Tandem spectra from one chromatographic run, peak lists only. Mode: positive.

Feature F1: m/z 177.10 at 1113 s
| m/z | rel. int. |
|---|---|
| 57.9333 | 19 |
| 59.9281 | 19 |
| 72.9375 | 4 |
| 77.0417 | 4 |
| 91.0554 | 7 |
| 93.0328 | 14 |
| 94.9011 | 100 |
| 100.9613 | 10 |
| 135.9255 | 87 |
| 149.0166 | 54 |
| 159.0830 | 12 |
| 161.1190 | 12 |

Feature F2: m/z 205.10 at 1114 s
| m/z | rel. int. |
|---|---|
| 77.0379 | 53 |
| 123.0757 | 100 |
| 149.0203 | 73 |

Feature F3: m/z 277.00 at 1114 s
| m/z | rel. int. |
|---|---|
| 57.0653 | 27 |
| 173.0524 | 70 |
| 199.0623 | 100 |
| 217.8557 | 52 |

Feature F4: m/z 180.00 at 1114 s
| m/z | rel. int. |
|---|---|
| 180.1064 | 100 |
| 180.1481 | 17 |

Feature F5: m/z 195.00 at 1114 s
| m/z | rel. int. |
|---|---|
| 51.0209 | 9 |
| 65.0354 | 8 |
| 77.0379 | 53 |
| 89.0578 | 15 |
| 95.0486 | 63 |
| 121.0305 | 58 |
| 123.0757 | 14 |
| 133.0850 | 7 |
| 135.1151 | 7 |
| 139.0366 | 37 |
| 149.0604 | 34 |
| 163.0751 | 48 |
| 167.0698 | 100 |

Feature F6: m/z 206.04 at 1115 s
| m/z | rel. int. |
|---|---|
| 73.0279 | 100 |

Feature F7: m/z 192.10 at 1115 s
| m/z | rel. int. |
|---|---|
| 104.9490 | 100 |

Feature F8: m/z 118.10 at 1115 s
| m/z | rel. int. |
|---|---|
| 55.9311 | 12 |
| 58.0648 | 100 |
| 59.0709 | 29 |
| 59.9291 | 18 |
| 61.9261 | 12 |
| 72.9365 | 21 |
| 76.9310 | 39 |
| 98.9604 | 17 |

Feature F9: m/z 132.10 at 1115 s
| m/z | rel. int. |
|---|---|
| 55.9356 | 3 |
| 62.9284 | 100 |
| 90.9047 | 35 |
| 90.9290 | 2 |
| 102.9623 | 5 |
| 103.9547 | 63 |

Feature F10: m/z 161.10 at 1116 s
| m/z | rel. int. |
|---|---|
| 84.9554 | 36 |
| 91.0525 | 64 |
| 105.0669 | 59 |
| 105.0741 | 20 |
| 119.0900 | 84 |
| 133.0622 | 100 |
| 146.0776 | 35 |
| 161.1008 | 55 |

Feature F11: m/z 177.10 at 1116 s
| m/z | rel. int. |
|---|---|
| 65.0376 | 19 |
| 94.8994 | 100 |
| 98.9580 | 10 |
| 121.0989 | 4 |
| 135.9249 | 81 |
| 149.0180 | 12 |
| 149.0253 | 18 |
| 159.1105 | 4 |

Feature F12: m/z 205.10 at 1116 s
| m/z | rel. int. |
|---|---|
| 105.0675 | 67 |
| 123.0796 | 73 |
| 130.0742 | 100 |
| 149.0213 | 47 |
| 163.9568 | 56 |

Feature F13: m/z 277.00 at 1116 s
| m/z | rel. int. |
|---|---|
| 56.9618 | 25 |
| 57.0690 | 37 |
| 111.8740 | 34 |
| 129.8723 | 74 |
| 217.8608 | 24 |
| 235.1704 | 100 |
| 235.8570 | 50 |

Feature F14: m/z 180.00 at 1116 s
| m/z | rel. int. |
|---|---|
| 108.0803 | 100 |
| 138.9650 | 22 |

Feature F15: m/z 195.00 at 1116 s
| m/z | rel. int. |
|---|---|
| 65.0373 | 5 |
| 77.0386 | 37 |
| 89.0567 | 24 |
| 93.0316 | 5 |
| 95.0472 | 65 |
| 95.0826 | 4 |
| 107.0504 | 2 |
| 121.0285 | 36 |
| 123.0784 | 9 |
| 149.0588 | 23 |
| 163.0719 | 10 |
| 167.0694 | 100 |

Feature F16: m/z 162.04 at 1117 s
| m/z | rel. int. |
|---|---|
| 57.9351 | 9 |
| 70.0641 | 16 |
| 70.0772 | 3 |
| 73.0276 | 100 |
| 98.9577 | 6 |
| 98.9658 | 2 |
| 116.0697 | 60 |
| 116.0794 | 9 |
| 119.0812 | 9 |
| 146.0893 | 10 |

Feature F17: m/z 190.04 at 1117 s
| m/z | rel. int. |
|---|---|
| 190.1587 | 100 |

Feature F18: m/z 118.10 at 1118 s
| m/z | rel. int. |
|---|---|
| 57.9355 | 6 |
| 58.0637 | 100 |
| 59.0730 | 26 |
| 59.9282 | 17 |
| 61.9267 | 9 |
| 71.9282 | 9 |
| 72.9339 | 17 |
| 76.9305 | 15 |
| 89.9352 | 4 |
| 98.9598 | 7 |
| 99.9484 | 7 |

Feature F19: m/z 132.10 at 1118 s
| m/z | rel. int. |
|---|---|
| 62.9292 | 100 |
| 72.9309 | 8 |
| 90.8987 | 12 |
| 90.9067 | 20 |
| 90.9372 | 6 |
| 102.9545 | 7 |
| 103.9554 | 30 |
| 117.0605 | 2 |

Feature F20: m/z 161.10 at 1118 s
| m/z | rel. int. |
|---|---|
| 72.9358 | 16 |
| 78.9264 | 8 |
| 91.0470 | 17 |
| 93.0641 | 27 |
| 128.0635 | 10 |
| 133.0611 | 42 |
| 145.0729 | 66 |
| 146.0801 | 44 |
| 161.0995 | 100 |

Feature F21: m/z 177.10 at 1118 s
| m/z | rel. int. |
|---|---|
| 57.9334 | 12 |
| 59.9309 | 9 |
| 65.0388 | 19 |
| 89.9412 | 11 |
| 94.9003 | 96 |
| 135.9266 | 100 |
| 149.0204 | 22 |
| 149.0311 | 10 |

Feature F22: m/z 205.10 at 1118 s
| m/z | rel. int. |
|---|---|
| 93.0648 | 34 |
| 105.0699 | 18 |
| 123.0856 | 100 |
| 141.0763 | 42 |
| 149.0178 | 22 |

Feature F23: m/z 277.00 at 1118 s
| m/z | rel. int. |
|---|---|
| 183.0327 | 100 |
| 231.0897 | 84 |
| 235.1738 | 85 |

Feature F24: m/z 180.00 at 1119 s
| m/z | rel. int. |
|---|---|
| 73.0298 | 88 |
| 93.9657 | 100 |
| 120.9523 | 57 |

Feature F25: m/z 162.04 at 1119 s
| m/z | rel. int. |
|---|---|
| 57.9302 | 4 |
| 70.0619 | 4 |
| 72.0483 | 6 |
| 73.0273 | 100 |
| 98.9628 | 10 |
| 115.9651 | 8 |
| 116.0682 | 94 |
| 132.0791 | 6 |
| 144.0688 | 3 |
| 146.0996 | 27 |
| 146.1116 | 6 |

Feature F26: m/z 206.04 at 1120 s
| m/z | rel. int. |
|---|---|
| 206.0957 | 100 |
| 206.1849 | 100 |

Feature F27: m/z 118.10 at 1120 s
| m/z | rel. int. |
|---|---|
| 55.9323 | 16 |
| 58.0645 | 100 |
| 59.0716 | 33 |
| 59.9283 | 47 |
| 61.9262 | 13 |
| 61.9297 | 10 |
| 71.9297 | 7 |
| 72.9370 | 33 |
| 76.9342 | 46 |
| 89.9333 | 8 |

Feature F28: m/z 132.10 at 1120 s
| m/z | rel. int. |
|---|---|
| 61.9279 | 6 |
| 62.9278 | 100 |
| 72.9334 | 15 |
| 90.9029 | 31 |
| 103.9542 | 26 |

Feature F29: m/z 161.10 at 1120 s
| m/z | rel. int. |
|---|---|
| 77.0338 | 17 |
| 84.9576 | 5 |
| 91.0544 | 5 |
| 105.0703 | 94 |
| 114.9466 | 10 |
| 115.0526 | 21 |
| 119.0836 | 16 |
| 133.0607 | 42 |
| 143.0836 | 12 |
| 145.0769 | 6 |
| 146.0828 | 41 |
| 161.1034 | 100 |

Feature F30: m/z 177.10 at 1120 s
| m/z | rel. int. |
|---|---|
| 59.9282 | 11 |
| 65.0403 | 19 |
| 81.0625 | 3 |
| 91.0508 | 27 |
| 94.9002 | 100 |
| 98.9561 | 25 |
| 117.0686 | 12 |
| 135.9245 | 63 |
| 135.9369 | 12 |
| 149.0194 | 20 |
| 149.0279 | 11 |

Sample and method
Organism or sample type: Mus musculus
Mass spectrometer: ABI Sciex 5600 TripleTOF
Run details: treatment: PCB126; genotype: wild type; material: serum; chromatography: Reversed phase; ACQUITY UPLC BEH C18 (100 x 2.1mm,1.7um)
Project: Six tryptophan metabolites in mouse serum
